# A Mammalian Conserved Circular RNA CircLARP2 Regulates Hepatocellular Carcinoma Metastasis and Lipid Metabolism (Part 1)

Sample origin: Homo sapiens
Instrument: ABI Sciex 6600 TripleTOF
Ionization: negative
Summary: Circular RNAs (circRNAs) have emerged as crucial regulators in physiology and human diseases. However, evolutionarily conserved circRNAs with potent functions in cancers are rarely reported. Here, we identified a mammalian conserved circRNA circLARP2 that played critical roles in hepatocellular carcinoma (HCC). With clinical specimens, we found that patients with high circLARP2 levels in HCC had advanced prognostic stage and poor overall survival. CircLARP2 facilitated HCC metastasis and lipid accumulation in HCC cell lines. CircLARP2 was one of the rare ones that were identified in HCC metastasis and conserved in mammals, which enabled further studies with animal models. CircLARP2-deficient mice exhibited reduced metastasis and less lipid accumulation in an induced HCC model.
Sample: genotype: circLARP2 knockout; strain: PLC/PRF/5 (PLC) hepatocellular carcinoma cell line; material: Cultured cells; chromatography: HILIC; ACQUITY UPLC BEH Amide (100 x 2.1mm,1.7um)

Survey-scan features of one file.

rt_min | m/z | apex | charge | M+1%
12.28 | 746.518 | 1.2e5 | - | -
12.28 | 1241.791 | 1.1e5 | - | -
12.28 | 1020.578 | 1.1e5 | - | -
12.30 | 857.680 | 1.1e6 | 1 | 57
12.30 | 870.565 | 4.1e5 | 1 | 52
12.30 | 694.601 | 3.6e5 | 1 | 45
12.30 | 1564.233 | 2.7e5 | 1 | 120
12.30 | 1591.259 | 2.4e5 | - | -
12.30 | 1550.190 | 1.2e5 | - | -
12.32 | 1052.697 | 8.9e5 | 1 | 54
12.32 | 869.682 | 8.1e5 | 1 | 58
12.32 | 1551.200 | 2.5e5 | - | -
12.32 | 847.569 | 1.5e5 | - | -
12.32 | 797.659 | 1.4e5 | 1 | 55
12.32 | 1633.228 | 1.1e5 | 1 | 112
12.32 | 1493.176 | 1.1e5 | - | -
12.32 | 642.586 | 1.0e5 | - | -
12.32 | 1524.171 | 9.9e4 | 1 | 134
12.34 | 688.591 | 7.8e5 | 1 | 53
12.34 | 1261.780 | 3.1e5 | 1 | 61
12.34 | 566.553 | 3.0e5 | 1 | 45
12.34 | 928.590 | 2.7e5 | 1 | 48
12.34 | 1540.229 | 2.4e5 | 1 | 70
12.34 | 922.574 | 2.2e5 | 1 | 49
12.34 | 937.675 | 1.8e5 | 1 | 47
12.34 | 668.587 | 1.6e5 | 1 | 68
12.34 | 882.522 | 1.3e5 | - | -
12.34 | 789.588 | 1.1e5 | - | -
12.35 | 820.550 | 1.0e6 | 1 | 51
12.35 | 782.574 | 5.5e5 | 1 | 49
12.35 | 638.575 | 2.5e5 | 1 | 54
12.35 | 599.531 | 2.5e5 | 1 | 41
12.35 | 809.604 | 2.3e5 | - | -
12.35 | 677.548 | 2.1e5 | 1 | 46
12.35 | 888.536 | 2.0e5 | 1 | 41
12.35 | 1500.181 | 1.9e5 | 1 | 82
12.35 | 602.531 | 1.9e5 | 1 | 44
12.35 | 563.554 | 1.7e5 | - | -
12.35 | 876.581 | 9.7e4 | - | -
12.37 | 624.505 | 5.5e5 | 1 | 38
12.37 | 898.658 | 5.3e5 | 1 | 56
12.37 | 1566.246 | 3.3e5 | 1 | 91
12.37 | 626.549 | 2.5e5 | 1 | 29
12.37 | 271.211 | 1.3e5 | - | -
12.39 | 1168.754 | 4.9e5 | 1 | 66
12.39 | 1314.758 | 3.6e5 | 1 | 62
12.39 | 395.391 | 2.1e5 | 1 | 29
12.39 | 580.533 | 1.9e5 | - | -
12.39 | 1308.740 | 1.8e5 | 1 | 81
12.39 | 762.569 | 1.6e5 | 1 | 48
12.39 | 1032.723 | 1.4e5 | - | -
12.39 | 764.584 | 1.2e5 | - | -
12.39 | 725.608 | 1.1e5 | - | -
12.41 | 708.618 | 1.2e6 | 1 | 44
12.41 | 782.611 | 2.9e5 | - | -
12.41 | 662.612 | 2.5e5 | 1 | 31
12.41 | 1618.281 | 2.3e5 | 1 | 65
12.41 | 743.581 | 2.1e5 | - | -
12.41 | 1200.764 | 2.0e5 | 1 | 55
12.41 | 1578.223 | 1.9e5 | 1 | 118
12.41 | 1518.186 | 1.9e5 | 1 | 69
12.41 | 1262.736 | 1.5e5 | 1 | 110
12.41 | 698.588 | 1.1e5 | - | -
12.41 | 1236.732 | 1.1e5 | 1 | 66
12.41 | 1576.195 | 1.1e5 | - | -
12.42 | 843.629 | 1.2e6 | - | -
12.42 | 872.581 | 5.4e5 | 1 | 65
12.42 | 828.658 | 2.7e5 | - | -
12.42 | 818.200 | 1.6e5 | - | -
12.42 | 1569.238 | 1.0e5 | 1 | 106
12.42 | 1643.287 | 1.0e5 | - | -
12.44 | 1468.931 | 8.8e5 | 1 | 87
12.44 | 1592.262 | 4.8e5 | 1 | 93
12.44 | 1544.204 | 4.0e5 | 1 | 100
12.44 | 948.590 | 3.6e5 | 1 | 46
12.44 | 808.600 | 3.5e5 | - | -
12.44 | 1612.191 | 1.5e5 | 1 | 111
12.44 | 1660.251 | 1.5e5 | 1 | 113
12.44 | 920.679 | 1.2e5 | - | -
12.44 | 671.549 | 1.1e5 | - | -
12.44 | 974.540 | 1.0e5 | - | -
12.46 | 1106.761 | 1.2e6 | 1 | 65
12.46 | 1220.750 | 9.7e5 | 1 | 66
12.46 | 682.602 | 7.1e5 | 1 | 52
12.46 | 1383.876 | 4.7e5 | 1 | 58
12.46 | 910.615 | 2.7e5 | - | -
12.46 | 900.534 | 2.2e5 | 1 | 58
12.46 | 636.597 | 2.0e5 | 1 | 48
12.46 | 810.602 | 2.0e5 | - | -
12.46 | 717.530 | 1.2e5 | - | -
12.46 | 783.611 | 1.1e5 | - | -
12.46 | 968.520 | 1.0e5 | - | -
12.47 | 802.644 | 3.0e5 | 1 | 63
12.47 | 906.549 | 2.7e5 | 1 | 53
12.47 | 820.595 | 2.5e5 | - | -
12.47 | 1142.740 | 2.3e5 | 1 | 88
12.47 | 835.619 | 1.9e5 | - | -
12.47 | 936.630 | 1.8e5 | 1 | 60
12.47 | 1006.707 | 1.5e5 | - | -
12.47 | 816.580 | 1.5e5 | - | -
12.47 | 808.551 | 1.3e5 | 1 | 60
12.47 | 664.591 | 9.9e4 | - | -
12.49 | 960.672 | 6.7e5 | 1 | 69
12.49 | 954.606 | 5.4e5 | 1 | 52
12.49 | 650.575 | 4.8e5 | 1 | 46
12.49 | 962.648 | 2.1e5 | 1 | 64
12.49 | 1288.737 | 1.8e5 | 1 | 62
12.49 | 904.647 | 1.8e5 | 1 | 75
12.49 | 310.932 | 1.7e5 | - | -
12.49 | 1016.578 | 1.7e5 | 1 | 54
12.49 | 1022.594 | 1.6e5 | 1 | 61
12.49 | 902.596 | 1.5e5 | 1 | 62
12.49 | 256.956 | 1.3e5 | - | -
12.49 | 248.962 | 1.2e5 | - | -
12.49 | 1028.662 | 1.2e5 | - | -
12.49 | 604.570 | 1.2e5 | - | -
12.51 | 242.944 | 3.3e5 | - | -
12.51 | 919.631 | 2.7e5 | - | -
12.51 | 945.648 | 2.6e5 | 1 | 62
12.51 | 578.554 | 2.4e5 | 1 | 38
12.51 | 614.531 | 2.3e5 | 1 | 45
12.51 | 1265.850 | 2.2e5 | 1 | 78
12.51 | 852.578 | 1.4e5 | 1 | 47
12.51 | 304.915 | 1.2e5 | - | -
12.51 | 1052.751 | 1.1e5 | - | -
12.51 | 760.515 | 1.0e5 | - | -
12.53 | 529.465 | 4.1e5 | 1 | 47
12.53 | 838.635 | 2.1e5 | 1 | 61
12.53 | 832.508 | 1.9e5 | 1 | 40
12.53 | 1357.863 | 1.9e5 | 1 | 89
12.53 | 1476.179 | 1.9e5 | 1 | 87
12.53 | 1570.184 | 1.8e5 | 1 | 102
12.53 | 249.979 | 1.7e5 | - | -
12.53 | 641.550 | 1.4e5 | - | -
12.53 | 1204.798 | 1.4e5 | 1 | 61
12.53 | 1004.728 | 1.3e5 | 1 | 66
12.54 | 784.589 | 1.1e6 | 1 | 47
12.54 | 770.535 | 1.1e6 | 1 | 49
12.54 | 1502.197 | 4.6e5 | 1 | 104
12.54 | 934.659 | 2.2e5 | 1 | 66
12.54 | 838.521 | 1.6e5 | 1 | 76
12.54 | 890.551 | 1.5e5 | - | -
12.56 | 612.560 | 4.0e5 | 1 | 41
12.56 | 826.563 | 3.4e5 | 1 | 52
12.56 | 932.525 | 3.0e5 | 1 | 47
12.56 | 980.622 | 1.9e5 | 1 | 66
12.56 | 1596.200 | 1.6e5 | 1 | 129
12.56 | 802.565 | 1.6e5 | - | -
12.56 | 1454.099 | 1.5e5 | 1 | 124
12.56 | 309.281 | 1.3e5 | - | -
12.56 | 884.537 | 1.1e5 | - | -
12.56 | 994.496 | 1.1e5 | - | -
12.58 | 864.538 | 1.0e6 | 1 | 54
12.58 | 912.634 | 9.6e5 | 1 | 57
12.58 | 830.633 | 9.0e5 | 1 | 43
12.58 | 822.566 | 8.1e5 | 1 | 46
12.58 | 794.655 | 6.4e5 | 1 | 52
12.58 | 1432.116 | 4.0e5 | 1 | 84
12.58 | 786.522 | 3.4e5 | 1 | 51
12.58 | 1395.878 | 2.2e5 | 1 | 93
12.58 | 908.646 | 2.1e5 | 1 | 71
12.58 | 842.544 | 2.0e5 | 1 | 64
12.58 | 940.674 | 2.0e5 | - | -
12.58 | 1548.103 | 1.8e5 | 1 | 83
12.58 | 791.560 | 1.5e5 | - | -
12.58 | 1514.166 | 1.4e5 | - | -
12.58 | 974.606 | 1.3e5 | 1 | 54
12.58 | 1506.127 | 1.3e5 | 1 | 139
12.58 | 880.513 | 9.6e4 | - | -
12.60 | 870.661 | 1.2e6 | 1 | 62
12.60 | 858.522 | 1.1e6 | 1 | 47
12.60 | 1480.932 | 8.0e5 | 1 | 68
12.60 | 1480.114 | 7.6e5 | 1 | 85
12.60 | 784.626 | 7.3e5 | 1 | 56
12.60 | 826.681 | 7.1e5 | 1 | 54
12.60 | 1528.212 | 6.4e5 | 1 | 104
12.60 | 1484.147 | 4.4e5 | 1 | 91
12.60 | 728.928 | 4.0e5 | - | -
12.60 | 926.508 | 3.2e5 | 1 | 47
12.60 | 1556.245 | 3.1e5 | 1 | 93
12.60 | 822.605 | 2.8e5 | 1 | 54
12.60 | 1524.224 | 2.6e5 | 1 | 69
12.60 | 1488.142 | 2.2e5 | 1 | 96
12.60 | 1554.223 | 1.7e5 | 1 | 94
12.60 | 864.655 | 1.4e5 | - | -
12.60 | 768.590 | 1.3e5 | - | -
12.60 | 785.659 | 1.3e5 | 1 | 69
12.60 | 873.486 | 1.1e5 | - | -
12.60 | 1542.082 | 1.0e5 | - | -
12.61 | 805.592 | 7.5e5 | - | -
12.61 | 846.567 | 3.1e5 | 1 | 29
12.61 | 812.524 | 2.7e5 | - | -
12.61 | 464.316 | 1.3e5 | - | -
12.61 | 630.585 | 1.3e5 | - | -
12.61 | 918.624 | 1.2e5 | - | -
12.61 | 893.700 | 1.0e5 | - | -
12.63 | 1700.292 | 1.1e6 | 1 | 101
12.63 | 814.644 | 1.1e6 | 1 | 45
12.63 | 676.591 | 8.5e5 | 1 | 46
12.63 | 846.676 | 7.5e5 | 1 | 39
